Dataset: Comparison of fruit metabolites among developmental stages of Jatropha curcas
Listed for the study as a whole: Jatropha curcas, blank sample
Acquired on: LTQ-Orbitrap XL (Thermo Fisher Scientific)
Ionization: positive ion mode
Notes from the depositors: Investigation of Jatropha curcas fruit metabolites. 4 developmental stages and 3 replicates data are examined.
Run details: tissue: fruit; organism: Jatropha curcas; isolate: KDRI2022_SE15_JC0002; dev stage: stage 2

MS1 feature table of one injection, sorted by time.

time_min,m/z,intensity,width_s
38.46,327.008,1.3e5,14
38.58,349.237,6.1e5,13
38.58,367.247,6.1e5,13
38.58,389.229,5.0e5,13
38.58,679.389,2.9e5,11
38.58,405.203,1.7e5,13
38.58,384.274,1.6e5,13
38.58,661.378,1.2e5,13
38.58,355.284,1.2e5,11
38.58,499.326,1.1e5,13
38.58,398.289,7.7e4,13
38.61,696.415,3.4e5,13
38.61,701.371,1.5e5,9
38.68,102.128,1.6e5,1060
38.68,235.185,8.2e4,64
38.68,235.175,7.3e4,57
38.71,818.412,1.8e5,1153
38.71,333.203,1.1e5,11
38.74,309.206,1.3e5,15
38.77,536.334,1.1e5,13
38.84,541.614,1.1e5,268
38.84,104.107,8.6e4,149
38.84,330.263,7.9e4,13
38.84,335.219,7.0e4,13
38.87,818.913,1.7e5,608
38.90,369.263,1.5e5,13
38.90,409.255,6.6e4,13
38.96,359.076,9.6e4,13
39.02,391.245,3.7e5,11
39.02,407.219,1.2e5,13
39.02,386.290,6.2e4,13
39.08,335.258,1.7e5,14
39.08,309.206,1.3e5,14
39.11,577.276,2.5e5,14
39.11,612.314,1.9e5,14
39.14,415.211,5.9e5,13
39.14,432.238,4.8e5,13
39.14,446.253,3.1e5,13
39.14,453.167,2.5e5,16
39.14,437.193,2.0e5,15
39.14,617.269,1.2e5,13
39.14,545.943,1.2e5,143
39.14,790.242,7.3e4,15
39.14,473.264,6.9e4,16
39.14,867.371,6.8e4,9
39.17,460.269,1.8e5,13
39.23,534.936,6.3e4,13
39.26,330.264,1.1e5,15
39.29,335.219,2.6e5,13
39.29,304.299,8.6e4,15
39.29,351.193,8.1e4,11
39.32,647.449,9.6e4,9
39.35,465.248,5.2e5,15
39.38,696.416,1.3e5,11
39.41,391.245,1.6e5,11
39.41,352.256,8.8e4,13
39.47,520.266,6.5e4,17
39.50,279.195,1.0e5,11
39.57,349.177,3.8e5,11
39.57,293.204,8.2e4,9
39.57,675.355,7.1e4,9
39.60,643.417,3.1e5,9
39.60,195.601,1.5e5,13
39.60,659.382,1.1e5,11
39.60,203.587,1.1e5,13
39.60,330.195,1.1e5,11
39.63,349.237,3.0e5,15
39.63,367.247,2.6e5,13
39.63,402.284,1.6e5,11
39.63,407.240,1.6e5,13
39.63,423.214,8.0e4,11
39.66,269.174,1.2e5,13
39.75,330.263,2.5e5,19
39.75,351.193,1.0e5,17
39.75,277.216,7.3e4,17
39.78,335.219,2.3e5,17
39.78,213.148,1.3e5,11
39.78,195.138,9.1e4,11
39.88,595.287,1.2e5,29
39.91,235.174,7.2e4,85
39.91,415.197,6.2e4,19
40.00,407.240,7.3e4,11
40.03,402.284,8.6e4,13
40.03,367.247,7.8e4,13
40.06,307.190,8.9e4,11
40.09,293.211,6.3e5,12
40.09,311.221,6.3e5,12
40.09,275.200,5.1e5,12
40.09,259.169,1.5e5,11
40.09,328.248,1.0e5,12
40.12,343.266,1.4e5,32
40.20,902.510,3.2e5,16
40.20,451.754,2.3e5,14
40.20,459.740,1.1e5,14
40.20,443.765,1.0e5,14
40.20,432.781,1.0e5,12
40.20,371.326,7.5e4,16
40.20,895.597,7.4e4,12
40.26,349.237,4.1e5,14
40.26,389.229,1.2e5,14
40.29,297.242,3.0e5,12
40.29,330.336,9.5e4,38
40.32,447.250,3.0e5,33
40.32,655.389,1.7e5,12
40.32,672.416,1.7e5,11
40.32,335.258,1.5e5,33
40.32,464.277,1.2e5,31
40.32,213.148,9.3e4,11
40.32,677.371,7.5e4,11
40.32,351.253,7.2e4,12
40.32,637.379,6.2e4,12
40.35,288.253,1.8e5,14
40.35,295.226,1.2e5,14
40.35,330.264,8.8e4,11
40.35,335.219,8.4e4,11
40.38,504.308,2.9e5,14
40.44,429.239,7.9e4,35
40.50,421.256,9.4e4,14
40.53,500.274,1.1e5,14
40.53,258.623,8.0e4,14
40.56,955.578,1.8e5,10
40.61,1139.651,1.5e5,553
40.61,995.609,9.2e4,11
40.64,511.290,4.9e5,12
40.64,529.300,1.9e5,12
40.64,315.195,8.5e4,12
40.67,546.327,3.1e5,12
40.67,551.282,1.2e5,11
40.67,540.305,1.0e5,16
40.76,309.206,7.7e4,13
40.82,532.347,6.2e5,13
40.82,497.310,6.0e5,11
40.82,537.303,2.7e5,13
40.82,553.277,1.2e5,13
40.82,515.321,1.1e5,11
40.85,393.261,2.7e5,11
40.88,409.235,6.7e4,11
40.98,551.853,7.6e4,264
41.01,541.280,3.9e5,265
41.01,811.918,3.0e5,609
41.01,546.278,1.2e5,53
41.22,277.216,5.9e5,11
41.22,330.264,3.8e5,11
41.22,647.449,1.7e5,9
41.22,351.193,1.2e5,11
41.26,353.268,4.3e5,24
41.29,672.416,1.8e5,11
41.29,393.261,1.6e5,11
41.29,677.371,9.5e4,11
41.29,655.389,8.2e4,13
41.38,409.256,1.6e5,9
41.38,425.229,7.4e4,11
41.38,404.300,6.8e4,11
41.38,309.206,6.4e4,13
41.41,332.279,3.4e5,11
41.41,354.261,3.4e5,15
41.41,269.174,3.3e5,11
41.41,351.253,1.8e5,11
41.41,369.263,9.3e4,11
41.44,288.253,2.5e5,13
41.44,515.321,1.0e5,13
41.47,532.347,3.5e5,15
41.47,310.235,1.8e5,11
41.47,537.303,1.6e5,13
41.50,497.310,6.4e4,13
41.56,398.287,2.6e5,13
41.56,376.305,1.7e5,13
41.56,312.184,8.4e4,14
41.56,293.196,8.1e4,5
41.59,814.487,1.6e5,13
41.59,311.221,1.5e5,14
41.59,186.596,1.3e5,16
41.62,310.238,4.5e5,12
41.62,331.167,3.6e5,11
41.62,602.441,2.1e5,11
41.62,639.334,1.1e5,12
41.62,915.566,9.0e4,11
41.62,244.227,8.5e4,13
41.65,293.203,2.2e5,14
41.65,293.199,1.3e5,11
41.65,293.195,1.2e5,14
41.65,293.225,1.1e5,14
41.65,623.363,6.7e4,14
41.68,293.222,1.1e5,12
41.74,561.272,2.2e5,16
41.77,596.309,4.3e5,16
41.80,579.283,4.7e5,14
41.80,601.265,1.3e5,14
41.80,395.279,9.8e4,16
41.80,404.300,8.6e4,10
41.83,594.451,1.4e5,11
41.83,409.256,1.4e5,10
41.83,571.435,9.7e4,11
41.83,504.323,7.0e4,32
41.86,178.598,6.5e4,12
41.98,337.177,7.1e4,16
42.01,295.226,4.5e5,13
42.01,313.237,3.4e5,11
42.01,341.250,8.5e4,36
42.01,756.553,7.7e4,529
42.01,235.175,7.2e4,34
42.04,335.219,1.7e5,13
42.07,487.297,1.0e5,29
42.13,553.425,6.5e5,9
42.13,391.245,5.8e5,12
42.13,112.087,8.5e4,554
42.16,407.219,1.4e5,14
42.19,311.221,7.3e4,27
42.25,569.420,1.2e5,13
42.28,275.200,6.5e5,18
42.28,334.237,1.7e5,20
42.28,605.495,8.7e4,14
42.28,585.414,7.6e4,10
42.45,458.311,2.4e5,12
42.45,423.274,2.4e5,12
42.45,523.243,1.5e5,47
42.45,405.263,1.0e5,12
42.45,463.266,8.8e4,12
42.45,479.240,6.8e4,10
42.45,195.138,6.5e4,10
42.48,486.290,5.7e5,39
42.48,502.313,2.4e5,41
42.48,468.280,2.4e5,41
42.48,449.266,1.9e5,41
42.48,970.570,1.1e5,29
42.52,991.549,1.1e5,31
42.52,1052.554,9.8e4,41
42.55,507.269,4.1e5,47
42.59,969.567,2.4e5,29
42.59,309.206,7.7e4,10
42.59,331.188,7.0e4,12
42.59,369.263,6.4e4,12
42.62,315.195,3.5e5,12
42.62,391.245,8.4e4,23
42.73,235.175,6.3e4,43
42.76,294.214,1.3e5,14
42.79,325.237,2.7e5,14
42.83,347.219,8.0e4,12
42.96,579.292,1.7e5,17
42.99,597.303,4.1e5,21
42.99,614.329,9.7e4,19
42.99,619.285,8.5e4,19
43.05,423.273,2.9e5,13
43.05,458.310,1.1e5,13
43.05,337.273,1.0e5,21
43.09,405.263,1.0e5,13
43.12,513.305,3.9e5,11
43.12,548.342,2.0e5,11
43.12,553.298,7.4e4,11
43.12,531.316,6.7e4,11
43.34,235.184,1.0e5,18
43.34,235.175,8.7e4,22
43.34,407.279,8.1e4,13
43.43,534.363,6.5e4,12
43.43,499.326,6.2e4,12
43.49,476.277,1.6e5,23
43.51,315.193,5.2e5,18
43.51,275.200,4.9e5,19
43.51,607.396,1.3e5,16
43.51,331.167,1.3e5,16
43.51,171.101,8.5e4,11
43.66,342.264,3.5e5,11
43.66,325.237,2.3e5,20
43.66,393.240,1.8e5,55
43.66,363.193,1.2e5,13
43.69,551.853,6.8e4,294
43.79,423.274,8.8e4,17
43.82,295.226,2.0e5,13
43.88,597.303,8.3e4,43
43.97,506.324,3.7e5,17
43.97,787.604,3.4e5,604
43.97,528.306,6.7e4,13
44.01,557.456,2.0e5,15
44.10,353.268,1.2e5,13
44.10,393.261,8.8e4,11
44.13,327.078,8.1e4,13
44.16,579.534,7.3e4,388
44.16,235.175,7.0e4,82
44.19,336.253,7.7e4,21
44.28,333.203,7.4e4,13
44.32,295.226,6.1e5,21
44.32,277.216,1.2e5,21
44.35,321.242,3.2e5,13
44.41,393.260,1.1e5,11
44.44,353.268,1.8e5,11
44.47,480.308,9.5e4,17
44.50,244.190,7.4e4,60
44.54,235.184,1.1e5,34
44.54,235.176,8.2e4,21
44.63,819.415,7.2e4,286
44.69,788.607,8.5e4,433
44.76,327.253,1.2e5,13
44.82,541.280,4.3e5,354
44.92,423.310,5.4e5,17
44.92,463.302,1.5e5,17
44.95,812.419,8.5e4,603
44.98,689.511,6.3e4,328
45.01,277.216,5.0e5,13
45.01,235.176,7.8e4,16
45.04,336.253,1.4e5,13
45.22,317.208,2.1e5,13
45.25,542.321,1.3e5,31
45.25,1039.672,8.2e4,17
45.34,358.368,1.2e5,72
45.34,235.175,6.9e4,35
45.37,349.235,3.3e5,13
45.37,344.279,1.0e5,11
45.40,336.253,6.7e4,11
45.62,327.253,9.0e4,28
45.68,317.208,2.8e5,11
45.68,611.428,6.4e4,9
45.74,235.185,1.4e5,7
45.74,235.175,9.3e4,19
46.21,353.268,1.0e5,11
46.25,235.175,1.0e5,45
46.28,261.170,7.4e4,11
46.28,343.266,6.7e4,58
46.47,235.175,1.0e5,32
46.50,541.615,1.2e5,356
46.50,507.271,9.7e4,32
46.75,437.266,1.7e5,41
46.84,393.240,4.1e5,37
46.84,295.226,1.6e5,11
47.09,279.159,1.5e5,26
47.12,455.217,2.5e5,62
47.12,1026.529,1.9e5,49
47.12,451.265,1.2e5,51
47.12,1041.509,1.2e5,44
47.12,887.445,1.0e5,44
47.12,1103.702,8.1e4,729
47.21,1297.692,1.6e5,28
47.24,847.452,6.5e4,30
47.37,450.261,6.1e5,51
47.37,236.165,2.6e5,13
47.37,1027.031,1.9e5,47
47.37,1027.532,1.2e5,51
47.37,1042.512,6.7e4,42
47.40,297.242,3.4e5,13
47.40,471.191,8.5e4,68
47.40,729.470,6.8e4,13
47.43,279.232,1.2e5,15
47.64,520.340,3.8e5,46
47.67,196.111,7.6e4,18
47.70,745.520,1.0e5,14
47.73,261.221,2.0e5,49
47.73,647.543,1.9e5,12
47.73,959.828,1.5e5,12
47.73,711.495,6.9e4,124
47.76,706.538,7.3e4,219
47.91,291.232,2.3e5,13
47.97,235.186,7.6e4,81
48.10,235.175,6.7e4,46
48.13,226.159,1.0e5,13
48.13,235.186,8.8e4,86
48.32,235.176,8.5e4,21
48.35,353.269,2.1e5,13
48.54,415.448,6.5e4,42
48.57,391.284,3.0e5,51
49.01,327.271,1.2e5,125
49.04,235.175,7.9e4,32
49.07,307.227,1.8e5,13
49.11,102.091,6.2e5,28
49.52,415.224,3.0e5,46
49.55,286.274,7.7e4,14
49.62,293.247,8.3e4,12
49.65,235.186,1.1e5,36
49.65,235.175,1.1e5,42
49.65,235.186,7.8e4,97
49.71,324.290,7.3e4,13
49.87,102.091,4.5e5,15
49.96,102.091,4.9e5,28
50.06,228.232,8.9e4,17
50.21,961.844,3.8e5,15
50.24,649.558,4.4e5,13
50.24,355.284,4.2e5,13
50.39,492.324,7.4e4,32
50.42,475.297,1.2e5,35
50.42,512.416,6.7e4,14
50.45,625.276,8.3e4,334
50.45,391.251,6.9e4,21
50.45,871.651,6.3e4,14
50.48,787.582,3.3e5,16
50.48,885.791,2.2e5,7
50.48,1098.886,1.9e5,21
50.48,685.634,1.3e5,19
50.48,937.862,1.3e5,12
50.48,228.196,1.1e5,142
50.48,643.588,1.1e5,212
50.48,1370.091,8.7e4,12
50.48,666.603,7.5e4,21
50.48,244.191,6.4e4,49
50.51,267.268,7.0e4,32
50.59,468.389,8.0e4,12
50.59,607.265,7.7e4,202
50.62,102.091,4.5e5,17
50.62,1081.582,6.2e4,10
50.73,424.363,8.6e4,15
50.79,309.242,8.9e4,12
50.82,380.337,8.9e4,14
50.85,363.310,8.1e4,14
